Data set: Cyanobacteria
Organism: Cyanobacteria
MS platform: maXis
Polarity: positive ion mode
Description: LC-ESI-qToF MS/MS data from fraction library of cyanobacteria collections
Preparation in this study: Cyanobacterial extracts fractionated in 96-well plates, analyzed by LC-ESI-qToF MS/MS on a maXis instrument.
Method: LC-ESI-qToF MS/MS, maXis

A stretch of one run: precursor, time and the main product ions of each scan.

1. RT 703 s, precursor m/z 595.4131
	593.1532|24
	592.5428|38
	575.5503|31
	574.5557|43
	563.3426|22
	558.5753|28
	525.2847|100
	524.8271|24
	522.3276|25
	514.2285|23
	485.2353|24
	470.4994|23
	464.1250|25
	405.1234|25
	393.0283|23
	363.9284|23
	336.9403|23
	324.9847|23
	321.0332|23
	308.2853|22
	298.2167|28
	285.1447|31
	282.2793|23
	265.9709|25
	264.2660|53
	240.2714|26
	226.9975|27
	155.0660|24

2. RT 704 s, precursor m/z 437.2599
	435.3011|96
	435.2381|67
	435.2162|53
	434.3948|77
	434.3544|51
	434.2946|86
	421.2962|52
	405.1627|74
	372.1768|74
	363.1841|52
	340.3081|61
	321.8789|54
	320.8633|52
	317.2010|48
	315.1645|64
	303.1637|75
	300.9644|100
	290.1419|77
	253.8777|52
	252.8774|53
	239.1373|59
	217.1037|57
	214.2517|49
	199.0940|53
	184.9168|51
	172.1160|70
	167.0375|74
	149.0207|51

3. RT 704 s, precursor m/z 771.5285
	769.7188|26
	769.5320|46
	769.4720|30
	767.6216|25
	767.4296|30
	725.4459|28
	689.3249|37
	634.8730|37
	632.4477|27
	594.5130|26
	566.8817|44
	538.7932|28
	519.4249|26
	498.9011|87
	475.4792|37
	430.9081|34
	415.2209|25
	362.9263|86
	294.9420|48
	272.2044|28
	265.9672|29
	238.1937|28
	232.1765|28
	226.9509|100
	208.0731|34
	164.1111|30
	158.9637|61
	135.0531|30

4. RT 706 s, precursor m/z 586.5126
	584.5571|100
	584.4742|94
	584.3928|51
	583.6080|62
	583.4839|71
	583.3470|72
	573.4073|52
	541.4328|51
	538.5831|68
	537.6183|54
	524.4865|45
	511.2425|45
	473.2970|43
	463.1920|46
	456.5273|47
	364.1152|44
	363.2728|51
	362.1133|44
	313.2387|51
	306.0891|51
	295.2081|43
	271.3101|43
	245.1074|50
	229.1616|59
	203.1950|47
	158.9783|54
	150.1310|51
	142.9419|51

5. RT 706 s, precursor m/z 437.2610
	435.3419|26
	435.2239|33
	435.1936|31
	434.3996|22
	434.2905|100
	383.1906|32
	375.2668|36
	372.1568|38
	371.2216|37
	371.1731|38
	338.1291|36
	320.8638|28
	300.9794|41
	289.1441|38
	265.9586|36
	188.9820|31
	186.2295|40
	184.8987|37
	177.8223|32
	165.0895|31
	143.0323|46

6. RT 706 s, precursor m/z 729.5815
	727.5709|14
	727.4590|100
	726.9227|8
	726.5615|8
	726.0056|8
	686.4280|10
	685.4334|11
	644.3752|9
	594.5071|17
	565.7928|8
	546.4383|8
	529.0104|9
	507.3287|8
	501.3394|8
	430.9170|11
	362.9280|8
	358.2084|9
	350.2023|24
	349.1993|94
	347.2173|8
	327.8793|8
	311.2487|8
	293.9992|8
	285.0681|8
	267.2614|8
	252.8747|8
	248.1603|10
	133.0655|7

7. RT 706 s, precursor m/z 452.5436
	450.3710|64
	450.2781|70
	449.3497|79
	431.3177|62
	408.2822|69
	393.2186|87
	387.2207|72
	387.1815|66
	371.1577|62
	369.1136|59
	367.1323|59
	366.1265|59
	365.1316|74
	326.0947|77
	321.2729|59
	317.9292|100
	315.1621|39
	275.1713|69
	270.3114|85
	256.3066|57
	252.8810|69
	243.2854|74
	229.0381|93
	221.1485|57
	214.2555|66
	210.1196|75
	175.0262|69
	122.1050|74

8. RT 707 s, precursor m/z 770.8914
	768.5529|22
	767.6957|18
	767.4289|20
	766.4960|17
	723.5279|16
	702.8647|37
	693.4399|19
	645.5323|17
	644.3904|17
	634.8672|32
	631.4921|17
	608.5665|17
	566.8945|27
	544.4355|19
	500.8895|16
	498.9051|44
	494.5816|23
	430.9247|25
	411.1337|19
	369.3583|18
	349.3841|16
	347.2674|18
	325.2222|16
	303.1650|19
	264.0928|17
	249.1455|17
	226.9517|100
	181.1195|18

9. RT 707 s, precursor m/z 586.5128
	584.5480|39
	583.4949|41
	583.3839|100
	583.2672|40
	582.8203|39
	554.3735|41
	538.5822|65
	522.5474|40
	486.3638|43
	441.3343|40
	410.2468|41
	387.2405|45
	335.2596|43
	333.1935|43
	319.2221|42
	311.1169|49
	283.2839|48
	271.2676|62
	261.1812|40
	243.9388|43
	235.1766|42
	226.9516|53
	195.0949|39
	189.0396|46
	184.1096|40
	165.0947|40
	145.1077|46
	122.0918|89

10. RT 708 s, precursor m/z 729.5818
	727.9905|9
	727.5660|16
	727.4605|64
	726.9163|6
	726.3975|6
	725.9164|7
	725.5454|12
	686.4337|7
	685.4335|9
	664.3782|6
	616.5199|6
	610.4384|6
	595.5142|7
	592.3411|7
	552.5346|7
	502.4719|6
	464.2421|6
	459.0180|6
	380.3683|9
	366.2942|6
	359.2029|7
	350.2023|26
	349.2000|100
	329.1706|6
	279.1564|7
	253.8789|7
	197.0814|6
	147.1208|9

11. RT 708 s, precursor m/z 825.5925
	823.6942|46
	823.5969|80
	822.6013|59
	821.5836|66
	625.5443|34
	595.4417|35
	587.5084|41
	565.6512|34
	554.9647|34
	546.3363|34
	545.3077|50
	522.3080|65
	521.3098|100
	509.5841|42
	509.5392|37
	508.5919|35
	500.3443|33
	498.2881|33
	467.2264|34
	427.2984|34
	310.9962|34
	298.1110|40
	253.1280|50
	246.1085|40
	229.0774|36
	226.9505|36
	185.0422|36
	133.1046|34

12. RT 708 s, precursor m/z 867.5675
	865.6071|3
	822.5175|5
	821.5920|2
	821.5099|6
	802.5498|6
	801.5395|20
	800.5396|48
	799.6882|2
	799.5334|100
	735.4639|2
	673.3784|2
	613.4163|2
	591.2665|2
	583.2833|2
	552.0296|2
	544.2997|5
	543.2925|5
	537.3023|2
	499.3206|3
	498.3137|2
	497.3132|9
	441.2925|2
	352.3099|2
	339.2901|2
	313.2770|2
	299.0755|3
	263.2045|2
	226.9566|2

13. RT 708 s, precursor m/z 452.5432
	450.4093|65
	450.2948|63
	450.1982|100
	425.2731|100
	413.2594|91
	413.1698|61
	393.2859|61
	393.2260|67
	385.1407|65
	380.1006|61
	349.1840|61
	319.1048|72
	315.1575|97
	300.3241|77
	270.3134|67
	259.1176|88
	256.2972|68
	249.1802|74
	242.2855|65
	241.2292|81
	214.2465|58
	209.1691|70
	178.9944|63

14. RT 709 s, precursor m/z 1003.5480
	1001.7366|15
	1000.7154|9
	999.8282|8
	999.7050|8
	959.4908|12
	958.4979|16
	957.4952|20
	867.5272|14
	833.5888|12
	822.5131|11
	821.5107|26
	801.6290|12
	801.5490|24
	800.5339|63
	799.5322|100
	729.5321|8
	640.9199|8
	584.2880|8
	583.2812|13
	565.2993|8
	544.3026|10
	537.3019|13
	535.3646|8
	497.3098|17
	469.3272|13
	429.1674|8
	313.2725|12
	299.0693|12

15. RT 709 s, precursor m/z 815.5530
	813.6184|50
	812.6850|71
	812.5496|100
	811.7216|35
	767.1516|36
	750.5136|45
	750.3804|39
	747.4381|37
	721.6213|35
	645.3149|35
	591.5080|56
	546.2242|34
	523.5891|34
	507.3314|71
	501.3482|37
	498.2922|37
	469.2626|55
	466.3405|46
	444.2564|49
	429.2787|35
	383.2256|35
	371.1538|38
	226.9440|59
	214.1332|36
	181.1168|37
	161.1481|40
	149.0578|33
	123.1008|34

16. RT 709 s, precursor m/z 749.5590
	747.8517|44
	747.5569|27
	747.5035|23
	746.8494|100
	746.5653|21
	745.6172|24
	745.3981|24
	685.4256|24
	683.4494|31
	535.7652|20
	521.3004|34
	494.5582|21
	475.4074|23
	470.2840|24
	469.2777|54
	390.2570|22
	381.3609|30
	327.2146|21
	313.2210|24
	285.2462|24
	275.2307|21
	252.2359|20
	221.1337|20
	211.2141|21
	161.1329|21
	150.1237|21
	145.0501|24
	103.0399|20

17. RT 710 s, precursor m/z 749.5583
	747.9106|29
	747.8430|71
	747.5648|75
	747.4928|30
	747.4013|42
	746.8474|100
	746.5709|36
	685.4400|28
	684.4359|25
	683.4259|63
	617.5098|25
	522.3176|34
	521.3131|55
	513.3627|31
	470.2846|33
	469.2788|43
	381.3562|35
	375.3008|27
	369.3529|26
	339.2379|29
	328.2210|27
	327.2211|34
	277.1776|55
	259.1842|30
	257.2216|28
	226.9594|28
	161.1352|49
	77.9983|25

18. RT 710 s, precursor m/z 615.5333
	613.5724|10
	613.5364|26
	613.4313|10
	613.3383|43
	612.5601|10
	597.4905|11
	557.5255|10
	529.2454|10
	489.1617|10
	478.4178|10
	362.9195|12
	359.2527|17
	357.0906|11
	336.1884|12
	331.2777|10
	316.2208|11
	314.2800|10
	313.2744|100
	293.2247|10
	286.2412|11
	285.2186|22
	237.8841|10
	213.1614|9
	203.1237|10
	201.1604|15
	199.1506|11
	187.1461|13
	163.1177|12

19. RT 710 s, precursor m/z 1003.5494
	1001.7259|15
	1000.7076|13
	999.7232|8
	958.5117|7
	957.4828|20
	868.5645|7
	867.5428|9
	821.5047|12
	811.6282|7
	801.5413|17
	800.5362|44
	799.5326|100
	691.3077|6
	583.2901|6
	563.5506|8
	543.2936|13
	537.2994|14
	498.3213|7
	497.3063|17
	476.3354|8
	456.2926|6
	363.1811|6
	347.1951|7
	341.1132|6
	281.0646|6
	259.0828|6
	226.9543|14
	147.0143|9

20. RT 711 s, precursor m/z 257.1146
	255.1821|49
	235.0997|100
	199.0804|76
	189.0746|76
	185.0390|82
	174.1189|100
	47.9393|73

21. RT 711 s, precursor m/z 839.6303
	837.5651|53
	821.5762|42
	771.4841|47
	703.5630|29
	702.8640|52
	697.4388|56
	667.4466|43
	598.3631|73
	597.3618|93
	566.8882|50
	541.3458|40
	526.3418|40
	525.3404|61
	490.4015|28
	489.3940|36
	430.9197|37
	429.1817|44
	413.1853|27
	385.1838|50
	373.1116|42
	362.9330|28
	315.1053|52
	301.0913|100
	226.9513|88
	201.0365|41
	185.0406|32
	184.0358|62
	150.1308|35

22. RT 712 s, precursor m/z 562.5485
	560.5652|40
	560.5121|45
	560.4783|26
	560.2260|24
	559.5590|100
	559.3817|48
	558.5601|23
	547.5453|29
	546.5172|30
	532.3621|24
	520.6607|23
	510.5530|23
	500.4794|23
	481.2906|24
	339.1467|22
	311.2554|23
	294.9370|41
	292.2615|23
	282.3331|23
	282.3097|24
	276.2646|22
	262.2510|26
	239.0766|24
	226.9521|53
	226.2579|26
	215.1270|23
	164.0810|27
	158.9635|23

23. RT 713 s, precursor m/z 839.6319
	837.6644|21
	821.5699|38
	702.8641|25
	698.4480|20
	697.4490|25
	634.8804|20
	625.3865|39
	598.3659|47
	597.3618|100
	566.8903|33
	555.3173|34
	541.3102|22
	527.2858|32
	526.3477|39
	525.3391|67
	489.3940|31
	471.2198|20
	457.2041|34
	430.9091|25
	415.1570|27
	385.1848|80
	374.1152|21
	373.1083|71
	362.9288|21
	301.0906|100
	226.9518|41
	201.0382|19
	185.0426|41

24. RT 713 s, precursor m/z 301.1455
	299.2420|77
	299.1390|84
	299.1078|62
	258.1510|62
	237.1914|62
	232.9811|55
	200.0645|100
	198.1553|71
	187.1156|70

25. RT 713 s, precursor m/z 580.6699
	578.8395|10
	578.3965|18
	577.9017|9
	577.3824|14
	577.3182|8
	547.2476|8
	541.4285|14
	540.3434|9
	538.5786|10
	537.5789|25
	536.5776|100
	532.3899|10
	513.3093|9
	497.1556|9
	493.5518|11
	492.5502|17
	468.1854|8
	430.9291|12
	410.4720|9
	320.2179|8
	310.3225|8
	296.3441|10
	289.0932|9
	282.3199|9
	279.1761|9
	243.2170|8
	240.2811|11
	233.1728|8

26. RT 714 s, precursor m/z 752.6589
	750.9717|32
	750.5789|72
	750.5201|100
	750.1322|34
	749.5403|31
	749.5028|77
	749.4328|31
	636.4471|28
	617.5189|39
	613.3381|25
	587.5248|26
	586.5270|29
	494.5758|26
	493.2883|47
	481.2803|37
	465.3080|26
	399.1336|27
	381.3479|51
	363.9353|27
	295.1853|64
	226.9494|40
	217.1095|28
	203.1800|27
	160.1261|28
	158.9700|32
	129.0674|28
	123.1201|26
	119.0892|27

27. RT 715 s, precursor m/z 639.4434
	637.4549|33
	637.3578|70
	606.4052|30
	575.5128|38
	574.5228|41
	574.4852|45
	570.3211|35
	569.3190|100
	563.2282|25
	533.1411|26
	499.9082|26
	467.3704|26
	436.0438|29
	433.4669|25
	380.3165|28
	372.1612|26
	371.1792|29
	369.2956|26
	362.9187|25
	354.2829|26
	347.2585|26
	265.9607|42
	242.1250|30
	226.9504|29
	222.1162|29
	123.0981|27
	122.0957|40
	108.0865|30

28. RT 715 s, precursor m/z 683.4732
	681.6346|20
	681.3719|43
	680.6074|20
	679.5179|19
	619.5392|20
	618.5186|42
	617.5192|100
	614.8976|22
	614.3796|20
	613.3364|28
	528.3647|22
	507.5580|19
	451.9582|18
	436.9375|22
	436.2100|18
	382.1419|19
	371.1754|20
	359.3342|20
	339.2885|19
	331.1901|23
	311.3036|19
	277.1375|20
	234.1178|22
	200.1031|23
	173.1589|18
	153.1268|20
	150.1337|20
	136.1165|19

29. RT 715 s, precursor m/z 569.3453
	567.6215|35
	567.3885|39
	566.6423|32
	566.6271|33
	566.5691|29
	566.3917|30
	554.5168|24
	548.5454|23
	532.3604|21
	525.2729|25
	522.5585|33
	520.5760|21
	520.1960|23
	510.5564|25
	483.1897|35
	481.2017|24
	467.1898|25
	430.9185|51
	391.9160|23
	362.9255|100
	358.1471|21
	282.3184|22
	266.2564|21
	262.2550|28
	226.9538|68
	165.0186|20
	158.9671|72
	122.0935|24

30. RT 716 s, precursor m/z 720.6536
	718.8163|100
	718.6015|85
	716.4621|46
	705.5340|37
	677.4697|42
	657.3613|45
	587.5456|44
	586.5134|59
	522.6441|46
	516.8903|40
	430.9106|40
	383.3091|51
	381.3527|56
	379.9120|43
	360.1299|37
	357.1978|48
	341.2773|37
	335.1773|36
	327.2112|53
	311.2961|37
	308.2458|50
	280.2628|49
	245.1901|42
	226.9548|61
	204.0570|41
	158.9723|46
	149.0934|40
	147.1199|38

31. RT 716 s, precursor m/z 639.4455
	637.8574|76
	637.3654|61
	578.6547|40
	575.5286|44
	570.3150|100
	569.3207|41
	567.3809|38
	559.4183|36
	538.4691|44
	504.9471|36
	481.4366|40
	480.3938|38
	422.1945|38
	383.3753|48
	362.9712|38
	337.1985|60
	312.2974|38
	310.3139|46
	293.2372|48
	284.2594|53
	283.2711|39
	265.9667|62
	261.1345|35
	227.2546|39
	226.9574|39
	158.9633|56
	129.9979|35
	108.0781|38

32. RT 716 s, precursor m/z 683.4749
	681.8777|76
	681.6229|55
	681.3823|29
	654.4923|31
	635.4475|30
	618.5266|54
	617.5146|100
	614.3532|50
	613.3406|48
	603.5276|30
	598.3281|29
	597.3065|34
	517.7475|30
	494.5567|42
	362.9345|30
	344.9297|32
	331.1570|34
	282.2772|63
	273.1469|29
	270.2804|28
	258.1720|31
	224.2292|36
	196.0982|32
	190.1671|28
	173.0768|34
	151.1362|30
	139.1485|31
	135.1061|29

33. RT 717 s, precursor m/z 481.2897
	479.7696|38
	479.5037|32
	479.2445|28
	478.4934|51
	478.4170|41
	442.2990|46
	441.2986|100
	439.0806|32
	436.3706|29
	417.2289|29
	417.1516|31
	397.1557|28
	347.0312|30
	344.2347|41
	313.2258|35
	310.2818|29
	291.2299|32
	285.1466|39
	283.1694|35
	257.1017|35
	243.9419|40
	193.0836|37
	177.1106|42
	173.0771|38

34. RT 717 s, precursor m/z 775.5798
	773.7095|26
	773.5906|100
	773.4946|65
	773.4009|34
	772.6212|29
	772.4861|99
	771.5931|30
	771.4786|62
	741.5279|25
	644.9362|32
	597.5486|26
	566.8918|33
	523.3087|39
	521.3149|65
	506.3422|30
	495.2864|56
	494.5647|31
	486.3159|28
	419.2431|31
	391.3122|33
	383.2150|26
	362.9251|38
	340.2923|29
	243.2091|25
	226.9500|51
	203.0602|31
	160.9777|28
	122.0996|28

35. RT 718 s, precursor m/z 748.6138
	746.8448|100
	746.5720|63
	745.5707|44
	745.5026|33
	744.4620|35
	741.1703|29
	639.4351|32
	617.5067|44
	583.4499|29
	529.8184|30
	497.3084|46
	423.2246|46
	420.3886|31
	382.3741|38
	381.3519|72
	364.2112|31
	336.1902|31
	328.2192|29
	317.2177|30
	311.2955|30
	265.9598|48
	245.0900|30
	242.1985|29
	229.1472|36
	212.1071|30
	199.1382|37
	162.0220|29
	97.0299|33

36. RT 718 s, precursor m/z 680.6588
	678.4651|61
	677.5360|54
	677.3795|56
	662.6021|100
	626.5997|60
	625.4248|48
	617.5126|97
	615.3544|53
	613.3394|71
	488.9346|49
	441.2889|61
	423.3083|48
	401.9437|49
	393.2121|52
	383.3630|54
	349.2513|53
	301.2964|65
	300.2927|96
	294.2051|57
	282.2807|68
	272.2888|56
	265.2464|49
	264.2720|48
	263.1313|56
	232.9009|53
	226.9532|53
	159.1276|71
	158.9720|57

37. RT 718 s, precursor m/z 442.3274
	440.5202|40
	440.2355|39
	439.2808|34
	439.2307|35
	407.4273|35
	400.3616|34
	399.2611|100
	396.3863|36
	386.2513|34
	376.2321|39
	373.1971|31
	370.1743|36
	359.1822|46
	357.1473|27
	355.1849|33
	317.1007|36
	315.1620|33
	299.1505|37
	226.9513|43
	155.1965|38

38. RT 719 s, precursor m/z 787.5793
	785.6158|28
	785.5010|24
	785.4250|15
	784.4297|19
	783.6196|18
	783.5312|21
	783.4017|17
	742.5952|21
	721.6133|34
	720.6083|100
	718.5870|18
	663.8600|13
	583.8759|18
	583.0654|15
	545.3121|56
	517.2894|15
	497.3086|13
	484.2981|19
	483.2938|69
	430.9123|13
	390.2580|22
	315.2355|13
	241.0696|13
	226.9535|28
	189.1614|12
	158.9612|19
	142.1829|13
	122.0967|15

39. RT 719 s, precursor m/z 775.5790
	773.5833|67
	773.4897|26
	773.0817|19
	772.4891|100
	771.5988|23
	771.4881|81
	709.5160|19
	704.4022|19
	614.5688|30
	605.9044|29
	522.3021|30
	497.3014|24
	496.2868|19
	495.2923|75
	494.5621|30
	490.3391|25
	482.3618|20
	475.3387|30
	375.2216|19
	350.2009|21
	337.2896|19
	311.2551|28
	242.1676|19
	226.9510|49
	211.0969|19
	161.0989|24
	121.1013|19
	113.0845|21

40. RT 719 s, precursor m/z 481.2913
	479.4297|23
	479.3112|15
	479.2457|24
	478.7937|30
	449.2873|32
	443.3184|19
	442.3000|59
	441.3641|20
	441.2919|100
	439.1557|15
	438.4554|20
	435.4442|18
	433.3251|22
	400.3018|21
	360.0840|21
	341.1039|19
	275.1589|18
	266.8431|29
	265.1492|21
	246.9688|20
	241.1067|22
	226.9513|18

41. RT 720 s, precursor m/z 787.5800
	785.7595|17
	785.6381|15
	785.5350|22
	784.8665|14
	783.6276|13
	742.5966|14
	722.6193|13
	721.6989|12
	721.6198|31
	720.6111|49
	651.8664|17
	627.5743|13
	626.5728|13
	583.8856|15
	546.3173|17
	545.3120|51
	531.2875|13
	497.3102|15
	494.5661|22
	484.3069|16
	483.2951|100
	299.2597|13
	253.0829|14
	243.9400|19
	226.9550|16
	203.0555|14
	122.0970|22
	108.0825|14

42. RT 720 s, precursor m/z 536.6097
	534.8431|64
	534.5939|54
	534.4570|81
	533.5003|57
	469.1838|52
	467.1861|62
	451.2823|60
	417.3284|55
	403.0673|52
	401.9395|79
	392.3184|61
	355.3816|54
	290.1321|55
	284.3348|56
	284.2921|87
	282.3159|57
	273.1017|60
	268.9678|56
	265.9667|100
	254.2967|54
	236.1074|51
	234.1912|77
	225.1217|55
	197.9765|82
	159.0832|56
	125.0931|56
	108.0784|64
	94.8670|59

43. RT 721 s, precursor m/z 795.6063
	793.6517|89
	793.5515|37
	793.5129|50
	791.5737|61
	791.4443|38
	729.5401|38
	715.5763|37
	616.4240|36
	549.4969|42
	539.3172|53
	537.9214|41
	521.3093|53
	495.3151|35
	482.4034|45
	457.3299|41
	423.3577|37
	365.1287|36
	353.2056|41
	339.2780|48
	285.2824|35
	239.2361|36
	231.0806|36
	230.1439|39
	229.1489|34
	226.9554|100
	136.1121|35
	114.1412|43
	90.9756|42

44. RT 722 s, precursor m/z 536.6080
	534.5818|43
	534.3536|46
	533.3598|43
	515.3430|39
	489.7950|42
	481.2676|41
	449.2470|48
	440.6644|57
	425.9282|38
	410.1807|37
	369.1307|41
	341.3590|38
	331.1940|48
	318.3291|52
	309.3585|53
	285.2921|37
	284.3368|45
	284.2956|100
	282.2823|82
	270.3203|41
	265.9668|68
	264.2633|39
	238.2522|37
	199.0969|38
	158.9641|82
	143.1580|42
	122.1002|42
	110.0294|50

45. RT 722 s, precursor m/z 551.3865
	549.5851|46
	549.5156|47
	549.3782|86
	548.3350|38
	534.5192|62
	532.4940|36
	513.2808|35
	505.2972|36
	483.2644|39
	481.2639|100
	466.5410|44
	440.5011|36
	349.0557|34
	298.3552|44
	283.2757|42
	282.3232|68
	280.9767|39
	272.1357|34
	270.2876|50
	256.2898|41
	256.2675|47
	254.2819|70
	230.1498|34
	226.9673|54
	226.2544|35
	220.0632|44
	143.1008|39
	136.1097|34

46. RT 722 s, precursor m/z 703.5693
	701.6230|16
	701.5620|23
	701.5455|12
	701.5294|12
	701.4019|24
	700.5754|17
	663.4528|13
	636.4175|12
	634.8687|12
	591.4142|14
	569.3126|14
	566.8830|16
	483.7370|12
	454.2711|12
	439.2033|12
	430.9150|100
	377.2107|12
	363.0251|14
	362.9245|41
	321.1692|69
	307.1611|14
	294.9415|11
	284.2984|11
	227.0062|14
	226.9519|41
	173.0936|13
	158.9648|40
	135.1157|12

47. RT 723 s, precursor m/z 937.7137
	934.8914|36
	934.6241|34
	933.6144|34
	851.6525|27
	801.8220|31
	801.5575|67
	799.6000|28
	798.6048|37
	737.5755|26
	736.5902|24
	663.9295|27
	655.3082|37
	645.5453|25
	634.9125|27
	615.2583|28
	610.2717|28
	581.2963|25
	569.3271|27
	566.8910|39
	523.6086|33
	522.5972|48
	508.5756|26
	494.5679|41
	300.9715|26
	255.2525|32
	227.9516|26
	226.9524|100
	197.9727|25

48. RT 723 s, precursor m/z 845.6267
	843.7153|64
	843.6071|100
	843.5178|57
	842.6907|54
	842.6010|37
	841.5967|34
	826.6361|29
	801.5413|57
	781.5516|36
	776.5361|42
	775.5362|70
	727.5184|31
	711.4520|36
	710.4517|31
	573.3502|39
	527.4503|32
	523.6006|34
	498.8944|35
	497.3058|39
	494.4189|33
	475.3143|30
	313.2798|41
	245.1110|32
	226.9505|68
	225.1303|29
	158.9625|41
	136.1112|42
	95.0898|31

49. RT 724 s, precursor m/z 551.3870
	549.5861|37
	549.3467|28
	536.5374|24
	535.5577|35
	534.5159|36
	509.5432|26
	481.2616|100
	465.2544|26
	419.1263|23
	295.1795|25
	282.3139|56
	282.2718|26
	276.9355|27
	265.9604|27
	265.2732|43
	264.2707|38
	254.2825|59
	242.2891|27
	237.2518|34
	201.0810|54
	200.1003|26
	199.1698|25
	185.1523|26
	182.1189|26
	158.9675|29
	135.0832|26
	130.1615|47
	119.0848|23

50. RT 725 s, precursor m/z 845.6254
	844.0983|27
	843.7084|10
	843.6251|27
	843.5403|11
	842.7000|10
	841.6863|10
	801.5568|17
	776.5334|11
	775.5413|20
	722.4595|12
	589.3444|22
	498.3124|24
	497.3105|100
	428.1904|10
	419.3514|10
	359.2596|10
	339.1464|10
	317.1805|10
	314.9872|14
	242.9282|9
	237.0961|10
	232.9052|12
	226.9503|11
	187.0446|10
	184.0713|10
	163.1494|9
	136.1122|10
	117.0658|10

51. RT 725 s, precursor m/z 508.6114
	506.5656|85
	505.2954|56
	489.2146|44
	488.4976|49
	471.0954|43
	469.7921|42
	464.1872|46
	463.3069|45
	461.2278|43
	439.2332|46
	438.2449|51
	437.2397|58
	421.2237|87
	382.7849|40
	373.2250|62
	371.1589|79
	366.1182|40
	348.0570|42
	306.8932|56
	296.1999|45
	289.1808|100
	269.0366|40
	255.2942|52
	254.2969|61
	242.2897|40
	210.0443|44
	191.0332|49
